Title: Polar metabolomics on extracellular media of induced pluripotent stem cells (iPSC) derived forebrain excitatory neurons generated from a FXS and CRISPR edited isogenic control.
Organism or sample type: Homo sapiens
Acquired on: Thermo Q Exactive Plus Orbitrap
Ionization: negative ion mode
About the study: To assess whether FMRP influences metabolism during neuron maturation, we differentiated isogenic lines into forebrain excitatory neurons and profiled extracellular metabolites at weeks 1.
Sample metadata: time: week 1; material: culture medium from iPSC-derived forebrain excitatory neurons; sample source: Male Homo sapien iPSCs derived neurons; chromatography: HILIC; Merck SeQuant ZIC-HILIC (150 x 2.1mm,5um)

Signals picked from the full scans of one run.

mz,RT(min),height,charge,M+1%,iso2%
245.079,3.46,3.8e4,-,-,-
269.080,3.46,3.8e4,-,-,-
305.127,3.46,3.7e4,-,-,-
308.127,3.46,3.7e4,-,-,-
199.081,3.48,6.2e4,-,-,-
121.003,3.48,5.3e4,-,-,-
174.030,3.48,5.2e4,-,-,-
220.101,3.48,3.6e4,-,-,-
99.055,3.50,5.5e4,-,-,-
112.003,3.50,3.8e4,-,-,-
148.014,3.53,3.6e4,-,-,-
100.984,3.55,7.4e4,-,-,-
160.087,3.55,5.6e4,-,-,-
165.018,3.55,4.4e4,-,-,-
232.120,3.55,3.2e4,-,-,-
136.990,3.58,4.1e4,-,-,-
151.014,3.58,4.0e4,-,-,-
95.979,3.58,3.9e4,-,-,-
186.067,3.60,4.9e4,-,-,-
194.056,3.60,4.4e4,-,-,-
286.141,3.60,3.7e4,-,-,-
117.020,3.63,2.4e5,-,-,-
129.018,3.63,1.1e5,-,-,-
123.030,3.63,8.6e4,-,-,-
117.055,3.63,6.6e4,-,-,-
190.081,3.63,6.1e4,-,-,-
171.030,3.63,5.4e4,-,-,-
226.092,3.63,4.8e4,-,-,-
174.086,3.63,4.6e4,-,-,-
107.031,3.63,4.3e4,-,-,-
271.131,3.63,3.9e4,-,-,-
182.056,3.63,3.5e4,-,-,-
137.009,3.63,3.4e4,-,-,-
74.992,3.63,3.2e4,-,-,-
188.046,3.63,3.0e4,-,-,-
175.025,3.65,5.5e4,-,-,-
168.999,3.65,5.2e4,-,-,-
123.038,3.65,4.4e4,-,-,-
206.046,3.67,9.3e4,-,-,-
263.077,3.67,7.2e4,-,-,-
134.894,3.67,5.3e4,-,-,-
141.020,3.67,4.8e4,-,-,-
192.088,3.67,4.4e4,-,-,-
85.003,3.67,4.0e4,-,-,-
167.045,3.67,3.7e4,-,-,-
270.100,3.67,3.4e4,-,-,-
88.047,3.70,2.6e5,-,-,-
167.057,3.70,1.1e5,-,-,-
106.044,3.70,7.7e4,-,-,-
151.039,3.70,6.3e4,-,-,-
109.003,3.70,6.1e4,-,-,-
83.032,3.70,5.6e4,-,-,-
95.979,3.70,5.5e4,-,-,-
188.082,3.70,5.3e4,-,-,-
121.003,3.70,5.1e4,-,-,-
174.030,3.70,4.5e4,-,-,-
163.050,3.70,3.4e4,-,-,-
168.077,3.72,4.1e4,-,-,-
133.991,3.75,2.2e5,-,-,-
93.044,3.75,2.0e5,-,-,-
115.003,3.75,9.0e4,-,-,-
125.071,3.75,5.0e4,-,-,-
150.041,3.75,4.2e4,-,-,-
136.014,3.77,1.0e5,-,-,-
116.034,3.77,6.8e4,-,-,-
168.049,3.77,6.7e4,-,-,-
124.014,3.77,5.8e4,-,-,-
76.987,3.77,5.1e4,-,-,-
178.081,3.77,3.6e4,-,-,-
220.101,3.77,3.4e4,-,-,-
188.065,3.77,3.2e4,-,-,-
257.240,3.77,3.0e4,-,-,-
162.959,3.79,1.3e5,-,-,-
189.089,3.79,8.3e4,-,-,-
162.041,3.79,6.3e4,-,-,-
179.093,3.79,5.0e4,-,-,-
214.092,3.79,4.6e4,-,-,-
211.062,3.79,4.0e4,-,-,-
221.068,3.79,3.8e4,-,-,-
122.060,3.82,6.1e4,-,-,-
137.940,3.82,5.3e4,-,-,-
344.130,3.82,5.1e4,-,-,-
198.042,3.82,4.6e4,-,-,-
156.066,3.82,3.1e4,-,-,-
175.080,3.84,7.7e4,-,-,-
106.037,3.84,6.5e4,-,-,-
110.071,3.84,4.8e4,-,-,-
201.041,3.84,4.4e4,-,-,-
143.070,3.84,4.4e4,-,-,-
157.086,3.84,3.7e4,-,-,-
188.939,3.84,3.4e4,-,-,-
345.126,3.85,1.4e5,1,22,-
166.050,3.87,1.8e5,-,-,-
138.055,3.87,1.1e5,-,-,-
73.016,3.87,6.4e4,-,-,-
88.039,3.87,5.0e4,-,-,-
124.059,3.87,4.7e4,-,-,-
120.032,3.87,4.6e4,-,-,-
151.039,3.87,3.8e4,-,-,-
117.020,3.89,2.0e5,-,-,-
